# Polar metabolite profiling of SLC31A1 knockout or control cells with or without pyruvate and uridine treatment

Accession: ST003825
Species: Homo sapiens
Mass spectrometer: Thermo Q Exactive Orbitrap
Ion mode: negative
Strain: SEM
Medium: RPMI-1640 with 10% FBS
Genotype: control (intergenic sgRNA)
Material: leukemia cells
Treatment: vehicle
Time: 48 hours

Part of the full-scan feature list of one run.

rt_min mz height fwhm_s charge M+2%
17.81 188.956 1.7e5 10 - -
17.81 229.021 1.2e5 7 - -
17.81 483.874 1.2e5 8 - -
17.81 85.752 1.1e5 7 - -
17.81 297.914 9.7e4 7 - -
17.81 102.990 8.8e4 13 - -
17.81 354.893 8.2e4 5 - -
17.83 402.872 9.6e5 23 - -
17.83 686.281 5.5e5 16 - -
17.83 362.892 5.2e5 22 - -
17.83 270.929 3.9e5 28 - -
17.83 633.798 3.1e5 22 - -
17.83 392.855 3.0e5 21 - -
17.83 310.954 1.3e5 18 - -
17.83 614.305 7.3e4 3 - -
17.83 507.836 8.3e5 22 - -
17.83 171.961 8.1e5 31 - -
17.83 246.898 5.1e5 23 - -
17.83 614.804 4.0e5 22 - -
17.83 588.836 3.7e5 23 - -
17.83 696.776 3.3e5 19 - -
17.83 620.815 2.8e5 10 - -
17.83 420.864 2.2e5 4 - -
17.83 873.718 2.2e5 9 - -
17.83 909.713 2.1e5 9 - -
17.83 720.770 1.9e5 12 - -
17.83 248.895 1.6e5 10 - -
17.83 122.025 1.5e5 10 - -
17.83 84.991 1.4e5 10 - -
17.83 322.889 1.1e5 7 - -
17.83 100.219 1.1e5 19 - -
17.83 242.946 1.0e5 9 - -
17.83 285.990 1.0e5 9 - -
17.83 305.920 9.7e4 13 - -
17.83 268.974 8.4e4 4 - -
17.83 228.835 8.3e4 9 - -
17.85 526.828 7.6e5 19 - -
17.85 468.855 3.2e5 16 - -
17.85 580.314 2.2e5 16 - -
17.85 574.821 1.2e5 20 - -
17.85 648.121 1.2e5 10 - -
17.85 646.791 1.1e5 15 - -
17.86 253.927 1.4e6 26 - -
17.86 399.884 1.2e6 22 - -
17.86 206.950 9.6e5 34 - -
17.86 719.266 7.3e5 18 2 -
17.86 296.920 6.8e5 21 - -
17.86 950.694 6.4e5 19 - -
17.86 269.928 6.3e5 25 - -
17.86 124.002 6.0e5 16 - -
17.86 228.942 5.6e5 7 - -
17.86 560.318 5.4e5 19 2 -
17.86 767.753 4.0e5 7 - -
17.86 792.246 3.9e5 19 2 -
17.86 653.798 3.6e5 20 - -
17.86 898.210 3.4e5 9 - -
17.86 845.230 3.3e5 12 - -
17.86 754.756 1.6e5 7 - -
17.86 211.953 1.6e5 10 - -
17.86 683.779 1.6e5 16 - -
17.86 600.818 1.4e5 10 - -
17.86 76.200 1.2e5 13 - -
17.86 394.853 1.2e5 20 - -
17.86 83.726 1.1e5 21 - -
17.86 72.535 1.1e5 9 - -
17.86 369.386 9.5e4 9 - -
17.86 402.372 9.4e4 8 - -
17.86 294.770 9.3e4 25 - -
17.86 73.727 8.5e4 10 - -
17.87 237.932 4.0e5 20 - -
17.88 96.988 1.4e6 34 - -
17.88 184.968 1.3e6 37 - -
17.88 758.759 1.3e6 20 1 -
17.88 877.714 1.3e6 20 - -
17.88 897.709 1.2e6 18 - -
17.88 864.724 7.3e5 22 - -
17.88 767.419 6.8e5 16 - -
17.88 983.679 6.2e5 20 - -
17.88 343.897 5.5e5 22 - -
17.88 163.994 5.2e5 34 - -
17.88 970.689 4.9e5 20 - -
17.88 825.231 4.5e5 18 - -
17.88 826.734 4.5e5 20 - -
17.88 895.374 4.1e5 16 - -
17.88 134.973 3.8e5 28 - -
17.88 91.639 3.7e5 15 - -
17.88 726.780 3.0e5 13 - -
17.88 454.352 2.6e5 10 - -
17.88 168.962 2.5e5 31 - -
17.88 225.969 2.5e5 6 - -
17.88 165.973 2.4e5 18 - -
17.88 803.073 2.2e5 25 - -
17.88 315.402 2.1e5 15 - -
17.88 103.413 2.0e5 13 - -
17.88 73.978 1.8e5 12 - -
17.88 306.922 1.5e5 9 - -
17.88 70.313 1.4e5 15 - -
17.88 527.330 1.1e5 7 - -
17.88 611.815 8.0e4 7 - -
17.90 368.384 1.5e6 22 2 -
